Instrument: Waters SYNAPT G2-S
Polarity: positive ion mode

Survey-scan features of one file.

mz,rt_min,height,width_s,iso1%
429.315,9.31,3.8e4,17,-
341.264,9.31,3.5e4,17,19
385.289,9.31,3.5e4,17,21
297.238,9.31,3.3e4,12,16
473.340,9.31,2.3e4,17,-
517.366,9.31,4.5e3,21,-
399.305,9.31,3.2e3,24,24
144.101,9.45,3.6e3,85,8
373.229,9.45,2.1e3,12,-
311.253,9.50,4.0e4,17,18
355.279,9.50,1.6e4,17,19
327.227,9.50,2.7e3,20,-
371.252,9.50,2.0e3,20,-
337.232,9.56,1.8e4,12,-
256.261,9.56,3.7e3,15,-
425.283,9.56,2.0e3,16,-
270.277,9.64,3.4e3,16,-
282.277,9.64,2.9e3,16,-
282.220,9.70,4.7e3,16,-
325.269,9.84,1.3e4,16,-
173.077,9.84,7.5e3,244,-
170.095,9.84,6.7e3,244,19
184.888,9.84,2.4e3,84,-
369.294,9.92,1.4e4,15,22
413.321,9.92,7.6e3,15,-
457.345,9.92,3.5e3,15,-
550.623,9.97,1.2e4,16,38
696.642,10.03,4.2e3,12,-
393.294,10.58,2.8e4,13,-
413.263,10.58,1.2e4,16,25
429.236,10.58,7.1e3,16,31
229.140,10.58,5.0e3,252,-
273.165,10.58,2.6e3,249,-
317.118,10.58,2.1e3,260,-
338.339,10.85,2.5e3,20,-
457.267,11.04,2.5e3,20,27
441.293,11.04,2.3e3,28,23
684.197,11.43,3.9e3,20,69
610.178,11.64,9.9e3,16,-
611.179,11.64,7.0e3,16,-
612.176,11.64,5.4e3,16,34
685.429,12.16,7.2e3,16,43
701.402,12.16,4.9e3,16,-
215.124,12.24,3.6e3,252,-
217.103,12.30,6.4e3,252,-
171.148,12.82,1.9e3,144,-
124.086,13.04,1.2e4,239,8
125.082,13.04,3.4e3,240,11
279.091,13.04,2.0e3,257,-
536.160,13.09,5.6e3,20,-
557.090,13.09,2.5e3,20,-
102.127,13.17,2.2e3,20,-
103.955,13.23,5.0e3,24,-
144.981,13.23,3.1e3,20,-
105.953,13.23,2.9e3,20,-
194.116,13.23,2.9e3,17,-
165.112,13.23,2.4e3,36,-
232.895,13.23,2.2e3,31,-
174.937,13.23,2.0e3,20,-
230.139,13.29,4.7e3,20,13
566.883,13.29,3.2e3,20,-
838.829,13.29,2.7e3,20,-
247.165,13.37,3.3e3,15,-
133.928,13.43,3.2e3,12,-
130.958,13.43,2.7e3,12,-
184.884,13.51,2.2e3,16,-
113.963,13.64,1.5e4,36,4
141.958,13.64,3.7e3,41,-
137.987,13.76,1.1e4,39,8
126.971,13.76,3.3e3,36,-
190.932,13.84,5.3e3,52,-
208.942,13.84,2.4e3,55,-
112.955,13.84,2.3e3,55,-
209.938,13.84,2.0e3,47,17
114.971,13.84,2.0e3,52,-
130.966,13.84,1.9e3,55,-
158.960,13.89,2.3e3,52,-
117.934,13.89,2.3e3,51,-
